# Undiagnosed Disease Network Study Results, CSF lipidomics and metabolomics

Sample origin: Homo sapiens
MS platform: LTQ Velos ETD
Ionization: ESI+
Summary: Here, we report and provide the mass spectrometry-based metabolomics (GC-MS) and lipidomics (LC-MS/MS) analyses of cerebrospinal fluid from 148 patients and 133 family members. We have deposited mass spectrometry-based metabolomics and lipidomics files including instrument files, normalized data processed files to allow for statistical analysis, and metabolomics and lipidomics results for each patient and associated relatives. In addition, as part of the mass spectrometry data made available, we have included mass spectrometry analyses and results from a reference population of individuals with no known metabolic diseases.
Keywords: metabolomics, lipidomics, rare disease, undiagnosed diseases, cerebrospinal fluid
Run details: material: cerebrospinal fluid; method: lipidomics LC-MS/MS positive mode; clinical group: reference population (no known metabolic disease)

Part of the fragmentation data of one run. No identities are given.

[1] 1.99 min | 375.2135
357.183,100  358.145,70  319.175,47  317.284,31  331.009,26  287.081,23  339.157,22  315.078,22  329.311,15  298.191,12

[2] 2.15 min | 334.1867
317.103,100  316.188,46  325.304,41  170.983,39  101.099,36  97.056,33  169.092,28  113.016,27  157.099,23  114.991,23

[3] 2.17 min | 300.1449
300.146,100  283.123,14  282.221,5  237.077,4  269.077,3  264.276,1  255.221,1  254.210,1  256.171,1  223.133,1

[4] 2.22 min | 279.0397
260.994,100  215.040,80  201.014,60  246.988,57  197.049,50  183.047,46  243.002,20  228.976,16  205.121,4

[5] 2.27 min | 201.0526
119.079,100  101.103,16  165.014,11  183.107,4  71.080,4  83.100,4  137.068,3

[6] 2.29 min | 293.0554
261.029,100  215.079,99  275.067,58  197.068,39  243.043,13

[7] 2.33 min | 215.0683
119.071,100  101.053,24  83.054,19  165.030,10  96.987,10  71.070,6  197.058,4  183.113,3  137.142,3  185.001,2

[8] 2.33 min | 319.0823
301.197,100  302.210,91  300.215,40  287.206,39  259.184,18  271.326,15  157.147,14  260.175,14  199.193,12  191.055,12

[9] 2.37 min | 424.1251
132.034,100  415.356,59  406.242,10  210.091,7  114.082,7  407.127,7  293.046,6  392.139,4  311.226,4  381.249,3

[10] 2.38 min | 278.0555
261.033,100  260.229,13  246.139,11  235.195,4  200.129,4  219.173,3  218.217,3

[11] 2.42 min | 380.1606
88.095,100  292.954,14  371.247,12  362.235,12  348.181,8  267.096,8  363.098,6  361.162,4  322.225,3  261.087,3

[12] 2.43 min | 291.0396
259.022,100  213.036,77  273.090,6  165.040,4  127.084,2

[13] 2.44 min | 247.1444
188.031,100  60.054,43  228.998,10  183.069,5

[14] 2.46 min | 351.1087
237.050,100  238.054,65  249.150,60  188.224,49  177.952,47  129.115,44

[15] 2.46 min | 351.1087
237.193,100  238.042,93  269.020,47  210.216,43  293.086,26  137.115,21  171.222,19  211.187,17  218.225,12  333.387,12

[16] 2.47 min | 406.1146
114.066,100  247.120,6  331.169,5  236.731,5  132.015,5  239.013,4  177.921,4

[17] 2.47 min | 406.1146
114.128,100  373.196,27  397.735,25  389.122,21  345.102,17  374.247,15  346.160,15  400.353,13  324.120,10  166.119,10

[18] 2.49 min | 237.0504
205.035,100  219.247,34  119.043,26  177.090,7  163.160,5  104.078,5  194.937,4  141.085,3  159.045,3  173.127,2

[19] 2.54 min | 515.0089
186.996,100  268.999,49  104.992,33

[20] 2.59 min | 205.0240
172.034,100  131.067,41  188.051,32  173.058,20  177.216,11  119.145,8  149.117,6  187.186,6  161.118,4  162.136,4

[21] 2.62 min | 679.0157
268.999,100  186.996,48  104.992,11

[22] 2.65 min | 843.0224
679.060,100  761.032,41  515.027,17  678.172,9  597.018,5

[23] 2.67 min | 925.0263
761.093,100  843.016,93  760.094,11  597.037,7  678.992,6

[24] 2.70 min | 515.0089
186.996,100  268.999,48  104.992,32

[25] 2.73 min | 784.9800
292.960,100  128.954,30  374.964,17  456.967,7

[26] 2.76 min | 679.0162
268.999,100  186.996,49  104.992,11

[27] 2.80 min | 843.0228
679.049,100  761.071,40  515.003,14  677.824,5  596.993,5  760.146,4

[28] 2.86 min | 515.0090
186.996,100  268.999,46  104.992,34  128.954,5

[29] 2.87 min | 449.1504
393.087,100  337.025,55  449.148,15  260.993,8

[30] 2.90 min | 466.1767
393.087,100  128.954,23  337.026,22  380.874,9  340.883,6  449.150,5  363.156,5  281.073,3  366.827,3  367.042,3
